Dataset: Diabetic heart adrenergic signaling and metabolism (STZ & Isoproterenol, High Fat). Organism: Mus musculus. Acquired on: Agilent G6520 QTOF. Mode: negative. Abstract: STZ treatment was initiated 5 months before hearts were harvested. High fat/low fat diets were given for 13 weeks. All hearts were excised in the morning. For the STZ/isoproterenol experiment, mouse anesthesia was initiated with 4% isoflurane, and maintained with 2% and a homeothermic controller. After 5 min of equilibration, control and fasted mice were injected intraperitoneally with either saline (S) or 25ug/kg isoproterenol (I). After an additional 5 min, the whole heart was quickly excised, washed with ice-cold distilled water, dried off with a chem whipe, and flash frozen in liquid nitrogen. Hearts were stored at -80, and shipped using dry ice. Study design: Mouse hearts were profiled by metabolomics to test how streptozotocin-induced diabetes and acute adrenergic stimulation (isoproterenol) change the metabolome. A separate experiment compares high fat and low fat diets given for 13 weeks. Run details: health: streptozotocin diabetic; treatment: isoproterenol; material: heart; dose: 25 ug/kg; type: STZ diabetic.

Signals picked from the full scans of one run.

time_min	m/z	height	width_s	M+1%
6.56	757.522	1.4e3	30	-
6.56	782.530	1.0e3	53	-
6.56	806.531	1.0e3	15	-
6.56	693.420	8.8e2	34	57
6.58	813.513	1.2e3	7	-
6.59	854.534	3.3e3	62	-
6.59	173.086	2.8e3	31	-
6.61	853.547	2.7e3	68	-
6.63	827.522	3.5e3	75	-
6.63	211.068	2.0e3	109	-
6.63	821.521	1.9e3	57	-
6.63	329.230	1.4e3	29	-
6.64	171.092	2.7e3	19	15
6.64	879.569	2.5e3	46	-
6.64	331.250	1.1e3	32	-
6.64	726.503	9.9e2	11	-
6.66	738.478	1.3e3	27	-
6.66	803.516	1.1e3	23	-
6.68	828.525	2.9e3	78	48
6.68	752.521	2.1e3	119	-
6.68	378.072	1.9e3	81	-
6.69	379.070	4.4e3	119	-
6.69	367.340	3.9e3	57	-
6.69	880.553	2.2e3	37	-
6.69	443.111	1.3e3	53	-
6.69	871.593	1.2e3	32	-
6.69	732.470	9.6e2	48	-
6.71	800.511	2.6e3	56	-
6.71	258.906	9.4e2	19	-
6.73	855.524	1.8e3	34	-
6.74	856.517	1.6e3	45	-
6.74	642.531	1.1e3	97	45
6.76	780.516	1.2e3	98	-
6.76	724.466	9.3e2	12	59
6.76	775.513	9.2e2	76	-
6.78	801.516	1.3e3	59	-
6.78	769.518	1.1e3	22	-
6.78	700.502	1.0e3	43	-
6.78	668.547	8.6e2	37	-
6.79	421.207	1.6e3	51	-
6.79	757.520	1.2e3	44	-
6.79	208.015	1.1e3	17	-
6.81	138.014	1.4e3	42	-
6.83	802.521	2.2e3	91	-
6.84	772.491	3.7e3	77	-
6.84	316.101	1.4e3	79	-
6.84	92.921	1.2e3	60	-
6.84	294.054	8.8e2	38	-
6.84	872.596	8.6e2	7	-
6.86	777.528	3.5e3	155	-
6.86	128.026	2.0e3	150	-
6.86	671.446	9.9e2	5	-
6.86	256.079	8.5e2	20	-
6.88	292.058	2.0e3	69	-
6.88	738.478	1.4e3	53	50
6.88	876.548	8.4e2	23	-
6.91	645.276	3.2e3	29	34
6.91	683.561	9.8e2	24	65
6.93	855.533	1.3e3	11	-
6.93	796.511	1.3e3	36	-
6.96	129.083	1.8e3	23	-
6.96	208.053	1.4e3	7	-
6.98	644.266	2.7e3	31	-
6.98	881.500	2.0e3	37	-
6.99	238.013	1.5e3	14	-
6.99	120.030	1.0e3	63	-
7.01	848.570	1.3e3	28	58
7.01	671.440	9.8e2	18	-
7.03	107.041	1.2e3	8	-
7.03	258.907	1.2e3	55	-
7.03	164.061	1.2e3	24	-
7.04	208.051	1.1e3	5	-
7.04	765.510	9.0e2	26	-
7.04	318.081	8.5e2	20	-
7.06	145.077	4.4e3	18	-
7.06	242.066	3.6e3	69	-
7.06	841.522	1.3e3	19	-
7.06	635.181	1.0e3	34	-
7.07	822.550	9.2e2	19	-
7.09	443.112	1.9e3	88	-
7.09	170.996	1.8e3	79	-
7.09	806.525	9.3e2	32	-
7.11	856.534	1.2e3	27	-
7.11	658.549	1.0e3	132	-
7.11	753.511	9.0e2	21	-
7.12	181.059	3.1e3	49	-
7.12	773.498	2.7e3	93	-
7.12	240.008	9.7e2	23	-
7.14	208.055	1.3e3	7	-
7.14	880.555	1.0e3	33	-
7.16	656.548	1.9e3	141	57
7.16	202.037	1.8e3	52	-
7.16	641.245	1.7e3	25	38
7.16	256.078	8.8e2	15	-
7.17	329.226	1.8e3	59	-
7.17	107.042	1.1e3	12	-
7.19	779.530	8.3e2	27	-
7.21	678.224	1.2e3	25	-
7.21	700.514	1.1e3	10	-
7.22	769.525	1.2e3	35	-
7.22	268.063	8.3e2	31	-
7.24	679.222	1.8e3	22	31
7.24	303.218	1.8e3	24	-
7.24	247.029	1.2e3	66	-
7.24	331.250	9.3e2	17	-
7.24	208.059	9.3e2	7	-
7.27	356.202	3.5e3	21	25
7.27	677.221	2.9e3	27	-
7.27	845.538	1.5e3	24	-
7.27	392.177	1.2e3	20	-
7.27	163.030	1.1e3	39	-
7.27	620.575	9.6e2	58	-
7.27	832.528	9.3e2	19	-
7.27	112.044	9.1e2	26	-
7.27	289.041	8.6e2	6	-
7.29	601.300	1.8e3	28	-
7.29	830.523	1.3e3	52	-
7.29	791.518	9.3e2	11	-
7.29	765.522	9.1e2	8	-
7.31	194.040	1.1e3	9	-
7.31	821.558	1.1e3	19	-
7.31	841.526	1.1e3	38	-
7.32	857.493	3.0e3	38	54
7.34	139.975	3.2e3	38	-
7.34	282.236	1.7e3	10	-
7.34	199.966	8.4e2	14	-
7.36	238.012	2.1e3	37	-
7.36	838.523	1.2e3	48	-
7.36	657.252	1.2e3	27	-
7.36	642.534	1.1e3	54	-
7.36	309.207	1.1e3	49	-
7.36	146.017	9.7e2	19	-
7.36	700.529	9.7e2	56	-
7.36	743.503	8.7e2	21	-
7.37	800.531	1.3e3	6	63
7.37	825.546	9.7e2	21	-
7.37	208.059	9.0e2	26	-
7.39	635.184	1.3e3	83	-
7.39	289.042	9.3e2	7	-
7.41	599.470	1.1e3	8	-
7.44	194.036	1.2e3	20	-
7.46	227.186	1.2e3	10	-
7.46	171.124	8.5e2	19	-
7.47	847.615	1.4e3	75	-
7.47	821.577	1.4e3	13	-
7.49	575.460	2.6e3	53	26
7.49	597.278	2.3e3	21	25
7.49	800.525	1.3e3	21	-
7.51	196.065	1.2e3	22	-
7.52	778.535	2.0e3	122	-
7.54	482.101	8.8e2	22	-
7.54	671.562	8.3e2	32	-
7.56	157.077	1.2e3	37	-
7.57	173.089	2.8e3	6	-
7.57	821.564	1.4e3	5	-
7.59	766.513	1.0e3	27	-
7.59	856.546	9.7e2	27	-
7.59	791.520	8.3e2	26	-
7.61	483.097	3.1e3	54	-
7.61	845.636	1.4e3	24	-
7.61	237.080	1.4e3	11	-
7.61	146.017	9.5e2	13	-
7.61	804.525	9.0e2	12	-
7.62	830.531	1.2e3	38	-
7.62	331.254	8.3e2	12	-
7.64	537.486	3.6e3	63	26
7.64	120.031	1.1e3	31	-
7.67	172.947	2.2e3	111	-
7.67	130.073	1.7e3	9	-
7.67	597.505	1.7e3	61	-
7.67	733.475	9.3e2	62	56
7.67	159.070	8.5e2	10	-
7.69	726.519	3.5e3	76	-
7.69	820.498	1.3e3	8	-
7.69	682.561	1.0e3	54	-
7.70	764.488	3.0e3	87	-
7.70	871.651	8.8e2	32	-
7.72	165.044	2.8e3	15	-
7.72	845.631	1.6e3	20	-
7.72	748.473	1.1e3	25	60
7.72	800.535	1.0e3	13	-
7.72	374.157	9.0e2	24	-
7.72	829.522	8.4e2	20	-
7.74	765.508	9.1e2	22	-
7.75	441.113	3.4e3	115	37
7.75	670.557	1.2e3	69	-
7.75	269.234	8.4e2	21	-
7.77	882.494	2.7e3	40	-
7.77	134.052	1.9e3	11	-
7.77	120.034	1.5e3	16	-
7.77	571.265	1.3e3	27	-
7.77	600.468	1.0e3	13	-
7.77	806.517	9.0e2	27	-
7.79	130.057	1.6e3	8	-
7.79	164.025	1.4e3	11	-
7.79	241.205	9.0e2	28	-
7.79	224.048	8.3e2	20	-
7.80	668.549	1.5e3	96	-
7.82	881.489	4.5e3	41	-
7.82	596.502	3.6e3	60	-
